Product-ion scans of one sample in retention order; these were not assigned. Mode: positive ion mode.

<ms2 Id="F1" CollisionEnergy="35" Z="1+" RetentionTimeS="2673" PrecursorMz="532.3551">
<mz_values>375.214 431.167 432.195 487.153 488.256</mz_values>
<intensity_values>6.1 49.8 14.1 100.0 27.5</intensity_values>
</ms2>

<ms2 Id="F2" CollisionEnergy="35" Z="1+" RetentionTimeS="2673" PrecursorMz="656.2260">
<mz_values>207.032 223.157 267.069 281.175 297.163 355.042 370.963 428.949 444.956 592.574</mz_values>
<intensity_values>11.5 22.2 10.1 4.3 3.8 65.2 100.0 8.6 44.6 16.1</intensity_values>
</ms2>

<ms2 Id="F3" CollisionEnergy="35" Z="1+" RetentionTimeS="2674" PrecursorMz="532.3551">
<mz_values>375.216 376.299 431.357 432.214 487.390 488.163</mz_values>
<intensity_values>2.4 5.5 21.3 40.8 23.7 100.0</intensity_values>
</ms2>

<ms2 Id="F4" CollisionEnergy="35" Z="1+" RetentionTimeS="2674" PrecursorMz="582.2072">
<mz_values>223.146 355.099 370.940 518.882</mz_values>
<intensity_values>4.1 16.9 100.0 9.8</intensity_values>
</ms2>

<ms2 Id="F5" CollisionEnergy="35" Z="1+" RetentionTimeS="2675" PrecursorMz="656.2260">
<mz_values>207.119 223.041 355.099 356.184 370.981 372.045 430.086 444.977 446.040 593.663</mz_values>
<intensity_values>17.6 24.4 49.1 47.5 70.4 100.0 16.3 22.4 49.7 29.8</intensity_values>
</ms2>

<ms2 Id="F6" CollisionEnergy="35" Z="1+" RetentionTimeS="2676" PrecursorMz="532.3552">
<mz_values>375.210 431.188 432.205 487.180 488.167</mz_values>
<intensity_values>6.3 49.1 13.7 100.0 24.1</intensity_values>
</ms2>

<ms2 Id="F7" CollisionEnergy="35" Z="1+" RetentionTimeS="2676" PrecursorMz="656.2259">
<mz_values>207.122 223.025 267.097 281.226 297.006 355.113 370.931 429.187 445.076 592.593</mz_values>
<intensity_values>11.0 22.8 7.7 6.1 5.7 56.3 100.0 7.8 35.2 15.4</intensity_values>
</ms2>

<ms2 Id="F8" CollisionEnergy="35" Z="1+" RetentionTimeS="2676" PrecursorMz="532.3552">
<mz_values>375.142 376.332 431.345 432.192 487.580 488.243</mz_values>
<intensity_values>2.6 5.6 19.8 45.3 32.3 100.0</intensity_values>
</ms2>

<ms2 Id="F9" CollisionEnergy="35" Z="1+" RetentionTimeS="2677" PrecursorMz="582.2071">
<mz_values>223.104 281.161 355.212 370.981 518.885</mz_values>
<intensity_values>4.0 2.9 16.2 100.0 12.0</intensity_values>
</ms2>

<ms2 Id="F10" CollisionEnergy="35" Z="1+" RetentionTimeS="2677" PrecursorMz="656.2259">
<mz_values>207.178 223.187 224.200 355.080 356.168 371.118 372.113 445.164 446.111 593.605</mz_values>
<intensity_values>16.3 28.3 15.1 54.2 75.6 85.7 100.0 35.1 56.9 29.5</intensity_values>
</ms2>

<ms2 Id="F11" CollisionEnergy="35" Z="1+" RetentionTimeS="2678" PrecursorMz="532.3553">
<mz_values>375.241 431.174 432.176 487.162 488.263</mz_values>
<intensity_values>4.8 47.1 11.3 100.0 24.5</intensity_values>
</ms2>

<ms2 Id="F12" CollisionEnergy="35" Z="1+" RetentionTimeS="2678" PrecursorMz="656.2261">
<mz_values>207.060 223.122 267.168 281.154 355.076 371.013 429.125 444.923 592.075 592.801</mz_values>
<intensity_values>10.8 24.1 9.7 5.6 49.1 100.0 7.8 41.4 4.0 13.5</intensity_values>
</ms2>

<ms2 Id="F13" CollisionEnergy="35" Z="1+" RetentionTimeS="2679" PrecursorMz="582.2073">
<mz_values>207.212 223.166 355.124 370.955 518.784</mz_values>
<intensity_values>2.1 4.2 14.7 100.0 10.1</intensity_values>
</ms2>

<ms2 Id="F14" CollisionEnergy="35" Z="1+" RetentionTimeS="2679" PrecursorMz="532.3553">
<mz_values>375.247 376.325 431.344 432.280 487.398 488.215</mz_values>
<intensity_values>3.2 5.3 20.4 48.3 29.9 100.0</intensity_values>
</ms2>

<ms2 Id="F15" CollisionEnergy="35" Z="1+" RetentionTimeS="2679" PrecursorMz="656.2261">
<mz_values>223.059 224.219 266.987 355.081 356.153 370.919 372.090 444.861 445.913 593.569</mz_values>
<intensity_values>26.1 14.9 13.1 41.3 59.7 70.8 100.0 27.1 45.7 21.5</intensity_values>
</ms2>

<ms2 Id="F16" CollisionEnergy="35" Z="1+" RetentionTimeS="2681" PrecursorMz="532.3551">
<mz_values>375.154 431.198 432.236 487.164 488.296</mz_values>
<intensity_values>5.0 48.3 12.4 100.0 25.9</intensity_values>
</ms2>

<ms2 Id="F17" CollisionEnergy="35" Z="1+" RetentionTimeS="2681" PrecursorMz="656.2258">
<mz_values>207.163 223.150 267.097 281.207 297.048 355.172 370.906 429.005 444.898 592.531</mz_values>
<intensity_values>9.1 21.2 11.0 4.4 4.8 56.9 100.0 10.5 45.1 13.6</intensity_values>
</ms2>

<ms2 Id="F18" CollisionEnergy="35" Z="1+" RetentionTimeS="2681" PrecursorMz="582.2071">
<mz_values>223.132 355.156 370.992 444.923 518.884</mz_values>
<intensity_values>5.2 17.6 100.0 2.1 13.3</intensity_values>
</ms2>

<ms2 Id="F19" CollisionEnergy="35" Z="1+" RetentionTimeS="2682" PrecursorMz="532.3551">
<mz_values>375.446 376.354 431.363 432.195 487.362 488.138</mz_values>
<intensity_values>2.7 3.0 17.8 39.9 19.4 100.0</intensity_values>
</ms2>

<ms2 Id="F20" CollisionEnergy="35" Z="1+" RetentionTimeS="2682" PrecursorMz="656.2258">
<mz_values>223.063 355.111 356.136 371.089 372.033 430.043 444.937 446.065 593.248 593.948</mz_values>
<intensity_values>26.5 57.6 62.5 100.0 99.7 17.2 30.1 39.9 18.7 20.5</intensity_values>
</ms2>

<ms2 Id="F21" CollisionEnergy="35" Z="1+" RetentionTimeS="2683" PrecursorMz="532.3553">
<mz_values>375.252 431.207 432.187 487.167 488.169</mz_values>
<intensity_values>6.5 47.7 12.3 100.0 25.4</intensity_values>
</ms2>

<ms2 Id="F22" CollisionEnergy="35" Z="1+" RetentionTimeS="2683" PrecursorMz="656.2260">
<mz_values>207.124 223.115 267.152 297.017 355.051 370.935 428.994 444.966 592.067 592.815</mz_values>
<intensity_values>11.2 17.7 10.6 6.0 54.7 100.0 8.5 31.8 4.8 10.1</intensity_values>
</ms2>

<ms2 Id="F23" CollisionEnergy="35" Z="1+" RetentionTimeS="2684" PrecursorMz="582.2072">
<mz_values>207.151 223.076 355.219 370.948 444.989 518.848</mz_values>
<intensity_values>2.1 3.8 12.2 100.0 2.0 9.7</intensity_values>
</ms2>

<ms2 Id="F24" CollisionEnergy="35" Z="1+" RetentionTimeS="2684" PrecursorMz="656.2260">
<mz_values>207.160 223.153 267.013 355.082 356.074 370.961 372.060 444.989 445.925 593.936</mz_values>
<intensity_values>13.1 24.9 12.9 35.2 52.9 60.0 100.0 23.3 42.5 14.3</intensity_values>
</ms2>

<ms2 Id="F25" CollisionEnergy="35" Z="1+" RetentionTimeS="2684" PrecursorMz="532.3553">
<mz_values>375.236 376.315 431.345 432.299 487.292 488.207</mz_values>
<intensity_values>2.6 4.3 14.7 41.1 15.2 100.0</intensity_values>
</ms2>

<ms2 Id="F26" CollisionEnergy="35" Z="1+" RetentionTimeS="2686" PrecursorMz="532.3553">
<mz_values>375.237 431.133 432.212 487.118 488.234</mz_values>
<intensity_values>5.5 47.9 11.8 100.0 25.1</intensity_values>
</ms2>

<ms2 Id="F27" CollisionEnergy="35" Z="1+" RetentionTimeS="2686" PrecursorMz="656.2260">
<mz_values>207.105 223.066 267.110 281.203 296.988 355.110 371.011 428.935 444.890 592.707</mz_values>
<intensity_values>15.0 24.8 11.2 6.6 4.9 65.2 100.0 8.8 45.1 15.0</intensity_values>
</ms2>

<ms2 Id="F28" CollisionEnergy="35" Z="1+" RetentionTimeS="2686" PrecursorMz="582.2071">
<mz_values>223.067 355.182 371.007 444.953 518.977</mz_values>
<intensity_values>4.1 15.9 100.0 2.5 11.2</intensity_values>
</ms2>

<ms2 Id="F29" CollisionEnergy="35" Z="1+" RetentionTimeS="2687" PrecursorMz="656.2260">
<mz_values>206.985 223.055 267.232 355.089 356.159 370.966 371.964 444.950 445.911 593.547</mz_values>
<intensity_values>14.1 22.5 11.8 38.2 59.1 64.0 100.0 24.5 45.9 15.5</intensity_values>
</ms2>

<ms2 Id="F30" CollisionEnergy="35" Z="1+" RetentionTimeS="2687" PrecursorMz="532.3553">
<mz_values>375.262 376.302 431.176 432.127 487.455 488.192</mz_values>
<intensity_values>2.5 4.8 16.2 47.8 23.2 100.0</intensity_values>
</ms2>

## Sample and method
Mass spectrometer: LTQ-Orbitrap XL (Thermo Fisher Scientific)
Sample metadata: blank injection
Project: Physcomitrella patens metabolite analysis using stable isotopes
